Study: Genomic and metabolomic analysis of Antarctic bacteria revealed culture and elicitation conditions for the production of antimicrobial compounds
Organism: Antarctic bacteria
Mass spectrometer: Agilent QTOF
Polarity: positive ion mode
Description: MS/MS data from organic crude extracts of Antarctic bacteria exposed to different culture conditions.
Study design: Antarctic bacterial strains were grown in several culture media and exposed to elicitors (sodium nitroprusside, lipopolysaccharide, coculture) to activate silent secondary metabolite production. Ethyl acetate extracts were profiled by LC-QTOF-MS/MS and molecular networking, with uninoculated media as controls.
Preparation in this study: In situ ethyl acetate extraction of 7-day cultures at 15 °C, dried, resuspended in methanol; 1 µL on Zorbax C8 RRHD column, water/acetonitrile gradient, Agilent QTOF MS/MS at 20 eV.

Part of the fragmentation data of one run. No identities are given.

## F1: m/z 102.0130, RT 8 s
m/z | intensité
50.015 | 83
56.934 | 238
60.986 | 1000
69.035 | 280

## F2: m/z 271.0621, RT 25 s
m/z | intensité
60.988 | 37
68.979 | 326
68.990 | 132
69.036 | 19
69.949 | 25
69.986 | 1000
70.029 | 145
70.991 | 52
71.034 | 18
71.991 | 16
72.937 | 50
85.981 | 564
86.980 | 107
87.977 | 34
87.997 | 23
93.983 | 50
94.981 | 459
96.001 | 290
97.943 | 20
98.016 | 47
98.987 | 10
103.986 | 35
109.978 | 34
110.977 | 606
111.996 | 48
112.977 | 36
113.988 | 26
114.012 | 44
114.996 | 15
115.912 | 48
116.006 | 20
117.936 | 123
122.028 | 58
122.986 | 107
129.003 | 81
183.940 | 34

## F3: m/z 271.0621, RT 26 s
m/z | intensité
55.934 | 96
56.991 | 96
60.986 | 182
62.980 | 101
69.986 | 771
70.016 | 44
70.028 | 238
70.986 | 29
75.995 | 31
78.992 | 117
82.030 | 34
85.980 | 908
86.959 | 83
86.992 | 33
87.976 | 365
94.022 | 41
94.982 | 512
96.002 | 1000
98.018 | 127
98.908 | 163
99.052 | 134
99.938 | 38
109.001 | 96
110.958 | 27
110.978 | 729
111.014 | 44
111.982 | 61
111.997 | 30
112.991 | 130
114.015 | 48
115.020 | 195
127.007 | 19
137.978 | 107
138.975 | 65
139.007 | 223
139.984 | 68

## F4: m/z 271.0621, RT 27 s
m/z | intensité
55.934 | 102
60.985 | 148
62.980 | 14
68.011 | 120
68.979 | 458
69.987 | 774
70.027 | 220
70.984 | 55
71.994 | 15
78.987 | 189
79.988 | 21
80.950 | 127
84.002 | 33
85.982 | 1000
87.982 | 148
93.985 | 151
94.981 | 194
96.003 | 726
97.001 | 89
97.008 | 72
98.022 | 12
99.057 | 71
101.062 | 68
109.000 | 44
110.977 | 725
111.996 | 80
113.970 | 28
113.991 | 61
115.025 | 46
115.983 | 58
126.010 | 117
129.005 | 82
130.961 | 62
138.987 | 98
139.007 | 79

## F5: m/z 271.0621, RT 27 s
m/z | intensité
60.986 | 161
63.925 | 40
68.979 | 334
69.987 | 920
70.027 | 396
71.032 | 43
72.042 | 105
80.944 | 18
81.984 | 69
85.982 | 632
86.975 | 50
87.975 | 35
94.982 | 64
96.001 | 413
98.018 | 57
98.911 | 75
98.924 | 16
99.054 | 26
110.977 | 1000
111.997 | 61
114.011 | 34
123.013 | 127
128.987 | 165
129.008 | 77
137.896 | 17
138.969 | 71
138.985 | 29
139.008 | 93
140.011 | 24
150.122 | 24

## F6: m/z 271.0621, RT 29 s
m/z | intensité
55.053 | 25
60.986 | 141
68.979 | 105
69.987 | 1000
70.028 | 206
77.038 | 139
81.042 | 135
85.982 | 813
94.979 | 591
96.001 | 417
99.968 | 58
103.995 | 97
109.948 | 137
110.976 | 650
111.997 | 127
114.013 | 299
117.993 | 184
119.057 | 102
120.009 | 47
120.965 | 104
122.990 | 272
125.995 | 101
138.984 | 67
139.004 | 97
150.044 | 43
153.141 | 75

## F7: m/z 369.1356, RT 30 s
m/z | intensité
55.043 | 452
58.996 | 96
60.975 | 407
68.036 | 93
69.973 | 97
70.053 | 184
71.035 | 175
71.987 | 68
82.048 | 311
85.964 | 66
86.987 | 104
90.978 | 150
96.024 | 67
97.003 | 127
97.999 | 84
99.978 | 389
100.984 | 86
101.992 | 77
109.996 | 79
112.012 | 109
112.996 | 111
113.990 | 569
115.010 | 348
116.010 | 84
117.985 | 87
124.009 | 156
126.024 | 72
128.002 | 73
131.957 | 70
140.001 | 315
142.016 | 1000
151.014 | 102
160.909 | 73
169.020 | 160
223.059 | 88
237.021 | 65

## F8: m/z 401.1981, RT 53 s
m/z | intensité
68.007 | 200
69.069 | 164
85.982 | 188
86.021 | 259
98.015 | 173
99.028 | 216
100.034 | 199
102.014 | 545
110.054 | 210
111.012 | 616
111.038 | 522
113.053 | 295
122.053 | 210
126.047 | 296
126.066 | 206
130.026 | 194
137.064 | 235
138.047 | 213
140.013 | 250
140.063 | 665
141.024 | 219
142.080 | 361
151.039 | 171
152.003 | 214
152.062 | 166
157.022 | 286
165.058 | 199
168.049 | 224
175.894 | 211
183.064 | 183
193.052 | 485
195.070 | 1000
197.087 | 191
211.101 | 255
279.104 | 207
291.103 | 172

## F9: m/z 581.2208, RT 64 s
m/z | intensité
68.030 | 300
82.989 | 57
95.037 | 59
120.048 | 180
121.048 | 89
130.030 | 198
138.987 | 67
139.990 | 428
148.961 | 71
156.987 | 153
157.996 | 485
162.001 | 61
168.037 | 62
174.001 | 63
189.990 | 64
194.981 | 67
197.997 | 184
210.973 | 62
212.004 | 92
213.973 | 58
215.995 | 68
239.009 | 74
241.995 | 67
242.010 | 56
257.016 | 1000
258.018 | 92
259.014 | 67
267.002 | 117
275.016 | 59
285.003 | 146
287.016 | 55
303.006 | 104
370.023 | 75
399.023 | 60
400.047 | 60
411.011 | 73

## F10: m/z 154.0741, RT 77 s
m/z | intensité
50.003 | 123
51.008 | 51
53.027 | 114
55.038 | 251
66.028 | 44
70.046 | 1000
77.017 | 136

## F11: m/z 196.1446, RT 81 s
m/z | intensité
51.016 | 284
53.033 | 260
54.027 | 555
55.047 | 193
55.927 | 128
56.042 | 1000
56.069 | 20
57.042 | 87
65.954 | 86
67.032 | 271
68.027 | 162
68.041 | 540
68.999 | 298
69.034 | 390
69.976 | 164
70.055 | 214
75.013 | 162
77.028 | 359
80.038 | 87
82.055 | 63
88.020 | 43
90.035 | 78
93.049 | 174
96.047 | 105
115.043 | 165
127.036 | 167
151.023 | 174
181.060 | 139

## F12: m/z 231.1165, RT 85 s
m/z | intensité
53.033 | 273
55.010 | 171
55.048 | 1000
55.072 | 23
60.037 | 165
61.004 | 42
65.031 | 75
66.035 | 140
69.002 | 42
77.029 | 124
78.031 | 103
79.045 | 156
83.036 | 82
88.012 | 259
91.043 | 115
92.016 | 141
93.033 | 38
115.042 | 219
117.029 | 111
151.032 | 115
152.043 | 68
191.043 | 43
205.050 | 104

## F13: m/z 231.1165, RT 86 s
m/z | intensité
53.032 | 55
55.047 | 1000
57.037 | 246
61.002 | 225
70.971 | 184
74.992 | 169
77.029 | 278
78.024 | 120
79.042 | 81
83.039 | 109
88.011 | 226
91.961 | 15
118.048 | 49
128.116 | 36
130.108 | 98
132.058 | 125
140.036 | 42
141.041 | 70
151.033 | 135
201.044 | 32

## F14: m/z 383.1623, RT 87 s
m/z | intensité
55.011 | 1000
230.125 | 312
238.076 | 52

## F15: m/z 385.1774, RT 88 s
m/z | intensité
85.065 | 293
91.053 | 185
102.095 | 781
102.120 | 46
107.059 | 231
109.071 | 244
111.037 | 643
127.053 | 431
144.080 | 1000
157.096 | 952
159.056 | 399
175.064 | 772
186.052 | 111
186.074 | 562
217.084 | 143
238.136 | 329
284.085 | 863
284.120 | 247

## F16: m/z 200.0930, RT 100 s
m/z | intensité
50.015 | 314
51.023 | 1000
52.030 | 343
53.038 | 135
63.021 | 104
65.036 | 107
66.020 | 110
66.041 | 160
67.039 | 62
77.024 | 292
77.041 | 133
78.033 | 205
79.032 | 175
80.047 | 570
81.988 | 39
91.056 | 44
92.036 | 449
92.047 | 238
102.047 | 88
103.029 | 234
103.055 | 68
104.035 | 307
119.036 | 157
119.055 | 93
152.046 | 105
159.050 | 121

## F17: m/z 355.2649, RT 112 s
m/z | intensité
55.048 | 940
65.031 | 190
67.047 | 413
68.049 | 296
69.060 | 91
77.028 | 655
78.031 | 112
79.045 | 792
80.048 | 105
81.059 | 473
85.052 | 101
86.053 | 117
91.044 | 1000
93.060 | 336
95.073 | 238
103.044 | 123
105.059 | 517
107.073 | 181
115.041 | 169
116.048 | 286
117.058 | 168
119.072 | 299
128.048 | 289
129.055 | 391
130.059 | 108
131.071 | 173
141.058 | 198
142.061 | 157
143.068 | 344
153.051 | 125
155.068 | 189
156.073 | 130
157.084 | 240
168.077 | 88
181.079 | 92
197.108 | 87

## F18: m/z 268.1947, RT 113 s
m/z | intensité
51.016 | 87
65.032 | 187
66.041 | 137
77.030 | 636
78.036 | 56
79.046 | 58
80.040 | 191
81.047 | 93
90.034 | 73
91.043 | 397
92.042 | 83
93.051 | 60
104.036 | 51
105.030 | 67
107.049 | 185
114.031 | 64
115.042 | 84
117.045 | 215
118.052 | 457
119.051 | 67
127.040 | 67
128.048 | 143
129.055 | 145
130.054 | 77
139.037 | 96
140.039 | 117
143.056 | 95
154.047 | 61
166.046 | 102
167.055 | 1000
168.060 | 409
169.066 | 141
180.064 | 80
181.059 | 97
182.069 | 123
183.070 | 131

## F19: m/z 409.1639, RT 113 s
m/z | intensité
57.061 | 443
72.035 | 680
133.069 | 464
134.082 | 511
147.977 | 504
156.069 | 472
169.058 | 313
169.081 | 1000
184.092 | 334
195.069 | 52
219.112 | 511
220.067 | 282
226.086 | 386

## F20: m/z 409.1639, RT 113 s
m/z | intensité
119.073 | 563
121.013 | 164
142.045 | 462
142.061 | 512
195.082 | 175
199.053 | 258
207.060 | 224
209.072 | 583
243.056 | 298
284.076 | 306
295.044 | 1000
310.089 | 139
331.094 | 424

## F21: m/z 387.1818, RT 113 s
m/z | intensité
51.017 | 106
53.034 | 21
57.063 | 18
65.032 | 58
67.046 | 29
69.026 | 25
77.030 | 629
78.034 | 25
79.045 | 440
80.048 | 30
89.051 | 16
91.044 | 92
92.036 | 13
94.056 | 17
103.042 | 234
104.047 | 26
105.058 | 1000
106.061 | 132
109.054 | 13
198.061 | 16

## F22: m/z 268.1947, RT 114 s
m/z | intensité
51.018 | 167
65.031 | 302
66.039 | 314
67.032 | 107
77.030 | 512
78.036 | 163
79.019 | 98
79.046 | 204
80.041 | 435
81.044 | 103
90.035 | 317
91.044 | 452
92.039 | 312
93.049 | 267
94.053 | 95
101.026 | 94
103.045 | 139
107.046 | 230
115.041 | 134
116.046 | 195
117.043 | 343
118.051 | 743
128.047 | 275
130.050 | 92
140.035 | 198
142.046 | 99
151.038 | 91
154.047 | 250
155.052 | 153
156.064 | 87
166.048 | 156
167.056 | 1000
168.063 | 608
169.053 | 116
182.074 | 274
183.071 | 279

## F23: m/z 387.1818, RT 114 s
m/z | intensité
51.016 | 70
53.033 | 18
55.011 | 16
56.043 | 16
57.027 | 13
69.050 | 10
77.030 | 497
78.032 | 26
79.045 | 479
80.051 | 59
85.019 | 15
91.045 | 28
103.043 | 179
104.045 | 39
105.059 | 1000
106.061 | 115
107.063 | 15
149.078 | 17
153.037 | 14
170.054 | 13
170.076 | 11
213.025 | 15
245.078 | 15
260.096 | 16

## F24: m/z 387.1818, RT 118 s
m/z | intensité
51.017 | 61
53.032 | 29
65.032 | 38
66.033 | 21
69.028 | 25
72.037 | 12
77.030 | 566
78.032 | 68
79.046 | 531
80.047 | 60
81.055 | 13
88.010 | 19
91.045 | 80
93.058 | 45
99.031 | 20
103.042 | 167
103.090 | 17
104.048 | 24
105.058 | 1000
106.060 | 83

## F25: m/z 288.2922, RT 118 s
m/z | intensité
53.030 | 345
55.047 | 997
57.063 | 1000
70.057 | 281
74.054 | 257
121.025 | 121

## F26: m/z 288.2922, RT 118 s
m/z | intensité
55.034 | 202
55.047 | 187
57.063 | 1000
61.006 | 48
68.040 | 65
70.054 | 287
88.065 | 88
89.030 | 115
102.000 | 93

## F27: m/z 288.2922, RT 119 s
m/z | intensité
55.037 | 277
57.064 | 1000
58.057 | 115
68.040 | 48
70.057 | 651
88.064 | 71

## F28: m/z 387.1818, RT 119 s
m/z | intensité
51.017 | 33
53.032 | 11
65.031 | 11
69.026 | 31
70.029 | 11
77.030 | 477
78.033 | 13
79.046 | 523
80.049 | 28
83.038 | 17
88.011 | 23
91.043 | 83
93.060 | 26
103.041 | 143
104.053 | 21
105.059 | 1000
106.062 | 52
119.036 | 12
121.053 | 14
231.063 | 11

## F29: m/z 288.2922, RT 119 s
m/z | intensité
53.033 | 59
54.028 | 93
55.047 | 394
56.042 | 160
57.064 | 1000
58.066 | 115
68.044 | 102
70.057 | 720
74.049 | 102
91.040 | 447
104.046 | 26
115.043 | 172
128.037 | 48
249.831 | 341

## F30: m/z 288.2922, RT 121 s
m/z | intensité
53.031 | 38
55.035 | 104
55.049 | 71
57.063 | 1000
68.041 | 90
70.058 | 444
71.061 | 79
74.052 | 35
88.067 | 89
106.074 | 17
117.053 | 34

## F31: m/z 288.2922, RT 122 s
m/z | intensité
51.019 | 35
55.011 | 49
55.035 | 149
55.049 | 491
56.042 | 116
57.064 | 1000
58.065 | 51
68.041 | 142
70.057 | 467
71.061 | 84
71.074 | 47
74.054 | 19
88.067 | 122
120.913 | 56
162.845 | 29
247.769 | 13

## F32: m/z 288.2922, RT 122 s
m/z | intensité
55.035 | 173
55.049 | 246
56.042 | 111
57.064 | 824
57.087 | 12
58.058 | 33
62.053 | 50
68.044 | 43
70.058 | 1000
71.062 | 41
72.072 | 98
74.053 | 30
88.067 | 63
89.072 | 59
115.038 | 26
283.052 | 58

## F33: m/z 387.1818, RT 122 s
m/z | intensité
51.017 | 65
57.064 | 16
65.031 | 24
77.030 | 374
78.035 | 12
79.046 | 446
80.049 | 73
91.045 | 86
92.049 | 16
93.061 | 11
103.043 | 167
104.047 | 23
105.059 | 1000
106.062 | 108
107.064 | 21
122.958 | 11
355.174 | 10

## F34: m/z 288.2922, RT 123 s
m/z | intensité
55.048 | 136
56.041 | 215
57.063 | 1000
58.066 | 253
62.054 | 128
68.043 | 182
69.045 | 78
70.058 | 474
71.058 | 95
88.069 | 145

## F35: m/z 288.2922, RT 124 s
m/z | intensité
55.034 | 74
56.042 | 180
57.064 | 1000
58.065 | 115
59.029 | 160
68.041 | 259
70.057 | 501
88.064 | 273
91.043 | 112

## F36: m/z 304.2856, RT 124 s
m/z | intensité
54.026 | 154
55.034 | 150
56.043 | 894
57.044 | 163
57.063 | 1000
60.037 | 247
74.049 | 225
88.065 | 620

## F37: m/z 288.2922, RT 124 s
m/z | intensité
55.036 | 151
55.926 | 455
56.041 | 385
57.065 | 1000
68.044 | 362
70.058 | 338
84.072 | 163
103.026 | 548
209.251 | 745

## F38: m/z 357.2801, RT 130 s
m/z | intensité
51.001 | 72
55.032 | 786
56.035 | 47
57.046 | 39
65.012 | 73
67.027 | 984
68.029 | 48
69.041 | 109
77.007 | 426
78.008 | 41
79.022 | 815
80.028 | 114
81.037 | 421
84.054 | 57
85.030 | 103
91.017 | 1000
92.021 | 101
93.032 | 520
95.047 | 264
103.012 | 63
104.016 | 45
105.027 | 829
107.041 | 158
109.056 | 48
115.004 | 65
117.023 | 171
119.036 | 210
121.052 | 41
129.012 | 43
131.031 | 214
143.023 | 69
144.031 | 56
145.042 | 76
147.058 | 59
159.050 | 42
161.063 | 44

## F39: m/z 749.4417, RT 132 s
m/z | intensité
57.069 | 99
61.031 | 60
69.033 | 38
80.025 | 80
83.048 | 85
84.090 | 116
85.099 | 68
87.047 | 93
120.002 | 41
142.941 | 44
149.094 | 61
169.078 | 60
208.102 | 19
209.104 | 35
214.084 | 38
229.996 | 58
254.283 | 49
272.132 | 29
281.099 | 51
283.095 | 66
346.301 | 50
357.146 | 1000
358.146 | 197
359.155 | 30
365.140 | 20
462.172 | 65
498.558 | 20
595.049 | 27

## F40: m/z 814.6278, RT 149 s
m/z | intensité
55.065 | 52
57.079 | 574
58.074 | 119
70.078 | 1000
71.096 | 89
72.054 | 137
72.092 | 129
83.098 | 66
84.096 | 349
86.110 | 394
87.123 | 97
89.075 | 592
90.098 | 61
98.073 | 63
114.111 | 453
132.126 | 48
136.083 | 73
176.154 | 70
246.209 | 48
264.220 | 59
278.241 | 57
294.369 | 264
295.361 | 49
308.253 | 75
313.390 | 65
340.408 | 68
396.325 | 65
444.475 | 214
445.489 | 58
448.352 | 49
488.510 | 334
489.511 | 54
532.541 | 170
533.542 | 74
576.572 | 185
577.599 | 77
